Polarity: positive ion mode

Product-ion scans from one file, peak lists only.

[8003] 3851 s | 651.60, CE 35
peak_mz	rel. int.
642.23	100
633.27	80
634.44	60
643.17	35
288.28	33
636.76	25
608.05	24
639.43	24
607.16	23
635.82	18

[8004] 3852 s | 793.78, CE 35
peak_mz	rel. int.
778.20	100
775.33	68
784.28	53
776.14	29
676.43	20
779.03	17
639.94	11
711.35	11
720.71	11
721.48	9

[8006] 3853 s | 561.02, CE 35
peak_mz	rel. int.
549.60	100
551.26	95
546.51	59
545.61	45
548.99	34
544.98	33
540.69	30
516.68	23
541.64	23
519.16	16

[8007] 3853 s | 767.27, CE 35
peak_mz	rel. int.
681.45	100
581.70	77
682.12	65
638.17	43
524.61	42
485.29	40
748.96	37
468.39	32
467.30	29
693.48	26

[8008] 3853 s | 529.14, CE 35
peak_mz	rel. int.
519.02	100
517.28	49
447.09	32
514.54	29
519.96	28
512.56	27
510.11	24
508.96	24
485.19	16
513.26	14

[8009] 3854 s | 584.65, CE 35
peak_mz	rel. int.
575.00	100
568.51	56
567.56	53
575.97	35
578.20	29
566.18	27
541.20	22
569.56	20
573.10	20
542.26	18

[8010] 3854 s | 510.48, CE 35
peak_mz	rel. int.
501.72	100
493.08	64
500.90	51
502.45	34
495.22	28
453.04	25
395.54	21
317.35	21
465.89	19
492.16	17

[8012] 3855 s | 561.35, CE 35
peak_mz	rel. int.
551.30	100
549.54	94
545.44	49
546.53	41
540.93	22
516.58	18
541.86	14
520.09	13
333.91	12
519.35	12

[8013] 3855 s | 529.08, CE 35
peak_mz	rel. int.
517.24	100
519.16	100
514.70	44
513.37	40
509.45	31
517.87	23
511.47	22
520.33	14
454.37	14
371.23	13

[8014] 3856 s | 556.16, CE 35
peak_mz	rel. int.
544.44	100
545.33	34
546.32	27
513.29	19
540.68	18
541.52	13
539.84	12
538.18	10
539.16	9
547.51	9

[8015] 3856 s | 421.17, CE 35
peak_mz	rel. int.
412.04	100
331.92	50
402.60	34
377.02	31
403.35	30
348.73	26
330.96	25
363.20	22
347.28	20
335.78	19

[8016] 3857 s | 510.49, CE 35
peak_mz	rel. int.
502.08	100
501.37	56
492.22	32
453.11	31
500.48	16
494.44	14
395.45	13
503.91	11
493.32	11
466.32	9
